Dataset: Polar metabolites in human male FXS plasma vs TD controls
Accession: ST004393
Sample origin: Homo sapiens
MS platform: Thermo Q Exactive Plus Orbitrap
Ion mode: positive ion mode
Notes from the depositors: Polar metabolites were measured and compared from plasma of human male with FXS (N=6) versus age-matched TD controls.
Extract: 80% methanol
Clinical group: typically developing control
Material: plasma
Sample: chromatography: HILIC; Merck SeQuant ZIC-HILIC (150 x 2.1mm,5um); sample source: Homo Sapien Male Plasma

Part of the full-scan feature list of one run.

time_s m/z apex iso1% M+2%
107 597.448 1.9e5 - -
107 620.524 1.9e5 - -
107 596.523 1.7e5 - -
109 475.297 5.1e5 29 -
109 592.493 4.8e5 34 -
109 492.323 4.4e5 23 -
109 635.464 3.1e5 - -
109 591.460 3.0e5 47 -
109 627.534 2.9e5 52 -
109 640.550 2.8e5 46 -
109 594.508 2.7e5 - -
109 533.456 2.3e5 - -
109 568.493 1.9e5 - -
109 553.482 1.8e5 - -
109 904.589 1.5e5 - -
110 748.526 5.0e5 48 -
110 573.451 4.2e5 39 -
110 724.527 4.2e5 49 -
110 551.466 3.9e5 38 -
110 109.101 3.7e5 - -
110 207.174 3.6e5 - -
110 245.226 3.4e5 - -
110 405.372 3.3e5 - -
110 435.346 3.1e5 - -
110 315.252 3.0e5 - -
110 680.479 2.7e5 - -
110 253.252 2.4e5 - -
110 189.164 2.2e5 - -
110 608.488 2.2e5 - -
110 549.451 2.1e5 - -
110 334.295 2.1e5 - -
110 584.489 1.8e5 - -
110 586.503 1.8e5 - -
110 540.462 1.7e5 - -
110 536.430 1.7e5 - -
110 506.428 1.5e5 - -
110 475.378 1.5e5 - -
110 538.446 1.4e5 - -
110 261.221 1.4e5 - -
110 151.112 1.2e5 - -
110 589.445 1.2e5 - -
110 165.127 1.1e5 - -
110 702.213 1.0e5 - -
111 495.404 4.3e5 - -
111 87.399 4.0e5 - -
111 84.508 2.6e5 - -
111 505.425 2.6e5 - -
111 541.445 2.6e5 - -
111 722.510 2.5e5 - -
111 776.557 2.2e5 - -
111 225.184 2.1e5 - -
111 403.356 2.1e5 - -
111 764.522 2.0e5 - -
111 628.194 1.7e5 - -
111 181.158 1.5e5 - -
111 199.169 1.5e5 - -
111 391.356 1.4e5 - -
111 93.070 1.1e5 - -
111 703.213 1.0e5 - -
113 820.583 4.3e5 57 -
113 493.388 3.6e5 35 -
113 503.409 3.1e5 48 -
113 87.511 3.0e5 - -
113 830.568 3.0e5 74 -
113 89.842 2.7e5 - -
113 81.070 2.6e5 - -
113 429.372 2.3e5 - -
113 501.394 2.2e5 - -
113 894.598 2.2e5 74 -
113 547.435 2.2e5 - -
113 163.148 2.1e5 - -
113 161.132 2.1e5 - -
113 510.415 2.0e5 - -
113 512.431 1.7e5 - -
113 477.393 1.7e5 - -
113 567.461 1.6e5 - -
113 799.602 1.5e5 - -
113 804.588 1.5e5 - -
113 300.198 1.2e5 - -
113 558.473 1.2e5 - -
113 552.426 1.1e5 - -
113 797.527 1.1e5 - -
113 125.096 1.1e5 - -
113 545.419 1.0e5 - -
114 87.176 5.2e5 - -
114 530.347 5.1e5 32 -
114 820.618 4.8e5 51 -
114 89.730 4.5e5 - -
114 539.430 4.4e5 42 -
114 822.597 4.4e5 56 -
114 740.558 4.0e5 - -
114 449.362 3.7e5 28 -
114 537.415 3.7e5 - -
114 816.588 3.6e5 44 -
114 491.372 3.6e5 - -
114 86.728 3.3e5 - -
114 772.618 3.0e5 46 -
114 86.950 2.8e5 - -
114 84.620 2.7e5 - -
114 89.617 2.6e5 - -
114 87.287 2.5e5 - -
114 482.384 2.5e5 - -
114 517.388 2.4e5 - -
114 90.066 2.4e5 - -
114 149.096 2.4e5 - -
114 822.634 2.3e5 46 -
114 85.174 2.3e5 - -
114 848.613 2.3e5 64 -
114 179.143 2.1e5 - -
114 445.330 2.0e5 - -
114 451.378 1.9e5 - -
114 778.536 1.9e5 - -
114 870.599 1.8e5 86 -
114 533.383 1.8e5 - -
114 514.446 1.6e5 - -
114 564.462 1.6e5 - -
114 271.205 1.6e5 - -
114 89.954 1.6e5 - -
114 189.112 1.5e5 - -
114 88.289 1.5e5 - -
114 453.356 1.4e5 - -
114 431.351 1.4e5 - -
114 171.101 1.3e5 - -
114 90.178 1.3e5 - -
114 511.399 1.1e5 - -
114 175.148 9.8e4 - -
114 241.179 9.7e4 - -
114 530.441 8.9e4 - -
116 778.573 4.8e5 41 -
116 118.065 4.8e5 - -
116 133.101 4.0e5 - -
116 293.190 3.8e5 32 -
116 95.086 3.8e5 - -
116 746.566 3.3e5 49 -
116 221.153 3.3e5 - -
116 239.164 2.9e5 - -
116 770.566 2.9e5 51 -
116 754.572 2.7e5 46 -
116 226.180 2.7e5 - -
116 449.311 2.6e5 - -
116 484.399 2.5e5 - -
116 756.588 2.4e5 - -
116 337.200 2.3e5 - -
116 783.602 2.2e5 - -
116 437.325 1.9e5 - -
116 135.117 1.9e5 - -
116 189.640 1.8e5 - -
116 433.367 1.8e5 - -
116 384.274 1.7e5 - -
116 353.195 1.6e5 - -
116 205.158 1.5e5 - -
116 547.218 1.5e5 - -
116 171.138 1.4e5 - -
116 209.153 1.3e5 - -
116 728.557 1.2e5 - -
117 295.226 5.0e5 - -
117 734.568 4.5e5 41 -
117 421.316 4.0e5 - -
117 463.341 4.0e5 - -
117 584.262 3.7e5 - -
117 119.086 3.6e5 - -
117 716.556 2.9e5 - -
117 460.269 2.4e5 - -
117 526.410 2.2e5 - -
117 123.117 2.2e5 - -
117 754.536 1.9e5 - -
117 738.542 1.9e5 - -
117 441.357 1.7e5 - -
117 483.367 1.7e5 - -
117 498.378 1.6e5 - -
117 473.362 1.6e5 - -
117 421.331 1.6e5 - -
117 455.373 1.6e5 - -
117 438.378 1.5e5 - -
117 485.382 1.5e5 - -
117 479.334 1.5e5 - -
117 480.368 1.4e5 - -
117 244.190 1.3e5 - -
117 149.132 1.3e5 - -
117 153.127 1.3e5 - -
117 508.399 1.2e5 - -
117 489.357 1.1e5 - -
118 771.607 4.8e5 - -
118 730.539 4.6e5 53 -
118 246.152 4.5e5 - -
118 447.346 4.1e5 34 53
118 535.399 3.7e5 46 -
118 798.596 2.5e5 - -
118 718.572 2.5e5 46 -
118 84.620 2.4e5 - -
118 439.341 2.2e5 - -
118 195.138 2.0e5 - -
118 424.363 1.3e5 - -
118 750.599 1.2e5 - -
120 267.122 4.6e5 - -
120 258.242 4.3e5 - -
120 159.065 4.0e5 - -
120 121.065 4.0e5 - -
120 665.244 3.9e5 37 -
120 269.226 2.4e5 - -
